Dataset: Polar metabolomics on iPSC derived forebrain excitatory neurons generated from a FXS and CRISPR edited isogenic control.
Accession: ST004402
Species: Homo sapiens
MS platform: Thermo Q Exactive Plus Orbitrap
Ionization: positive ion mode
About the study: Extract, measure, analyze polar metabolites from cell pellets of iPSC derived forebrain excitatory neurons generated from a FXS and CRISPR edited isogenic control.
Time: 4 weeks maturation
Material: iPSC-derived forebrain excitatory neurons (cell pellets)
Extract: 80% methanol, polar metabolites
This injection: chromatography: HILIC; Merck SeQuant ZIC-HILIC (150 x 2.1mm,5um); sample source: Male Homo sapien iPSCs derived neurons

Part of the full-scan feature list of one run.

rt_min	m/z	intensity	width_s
8.31	148.043	4.7e4	7
8.33	448.143	1.1e5	10
8.33	204.087	7.7e4	16
8.33	82.014	5.2e4	29
8.33	150.077	5.1e4	36
8.33	83.086	4.8e4	25
8.33	166.123	4.4e4	20
8.36	445.165	2.6e5	17
8.36	126.055	1.9e5	29
8.36	106.087	1.4e5	25
8.36	130.097	8.0e4	9
8.36	137.082	6.5e4	36
8.36	73.790	6.4e4	7
8.36	156.981	5.0e4	26
8.36	111.068	5.0e4	13
8.36	101.116	2.9e4	12
8.38	147.081	3.0e5	13
8.38	130.054	2.9e5	13
8.38	333.063	1.2e5	19
8.38	359.091	1.2e5	12
8.38	84.047	1.1e5	9
8.38	198.112	9.6e4	27
8.38	118.091	9.1e4	27
8.38	136.076	7.8e4	35
8.38	338.037	7.7e4	7
8.38	383.217	6.7e4	29
8.38	213.022	5.6e4	19
8.38	269.211	5.2e4	35
8.38	440.205	4.9e4	10
8.38	367.164	4.9e4	12
8.38	133.101	4.8e4	32
8.38	214.071	4.3e4	10
8.38	193.122	4.2e4	22
8.38	339.264	3.6e4	13
8.40	185.032	2.1e5	12
8.40	402.128	2.0e5	14
8.40	85.029	1.5e5	13
8.40	542.068	1.4e5	12
8.40	337.097	1.2e5	12
8.40	315.115	1.1e5	14
8.40	105.045	1.0e5	63
8.40	353.074	1.0e5	12
8.40	406.132	8.2e4	17
8.40	358.164	7.8e4	12
8.40	428.036	7.7e4	13
8.40	124.076	6.6e4	38
8.40	199.108	6.6e4	35
8.40	207.014	5.8e4	10
8.40	400.244	5.8e4	35
8.40	140.071	5.7e4	33
8.40	94.066	5.6e4	29
8.40	91.095	5.1e4	35
8.40	186.076	4.4e4	10
8.40	244.165	4.4e4	17
8.40	120.068	3.7e4	13
8.43	189.123	2.4e5	14
8.43	686.098	2.2e5	14
8.43	203.223	1.6e5	58
8.43	331.092	1.4e5	13
8.43	73.790	9.6e4	10
8.43	210.072	9.5e4	20
8.43	154.087	8.8e4	16
8.43	708.079	7.3e4	13
8.43	315.127	6.9e4	9
8.43	210.112	5.8e4	35
8.43	133.076	5.5e4	27
8.43	163.098	5.4e4	7
8.43	146.165	5.3e4	27
8.43	164.070	5.1e4	22
8.43	150.091	4.3e4	7
8.43	134.118	3.6e4	12
8.45	156.991	2.0e5	29
8.45	169.986	1.6e5	16
8.45	226.050	1.4e5	16
8.45	125.038	1.1e5	102
8.45	112.040	1.0e5	13
8.45	220.040	9.2e4	12
8.45	222.112	8.8e4	19
8.45	524.058	8.5e4	10
8.45	85.042	5.3e4	12
8.45	195.088	5.2e4	32
8.45	137.071	5.1e4	16
8.45	225.054	5.0e4	12
8.45	316.055	4.4e4	7
8.45	345.076	3.9e4	10
8.48	130.045	3.7e5	6
8.48	124.059	2.1e5	13
8.48	130.036	1.9e5	6
8.48	147.060	1.8e5	7
8.48	130.056	1.8e5	16
8.48	147.095	1.6e5	10
8.48	130.065	1.2e5	6
8.48	130.064	1.0e5	14
8.48	103.087	9.8e4	13
8.48	147.090	9.4e4	13
8.48	156.070	8.2e4	9
8.48	192.044	8.1e4	14
8.48	209.038	6.9e4	16
8.48	147.134	6.6e4	6
8.48	114.111	6.3e4	52
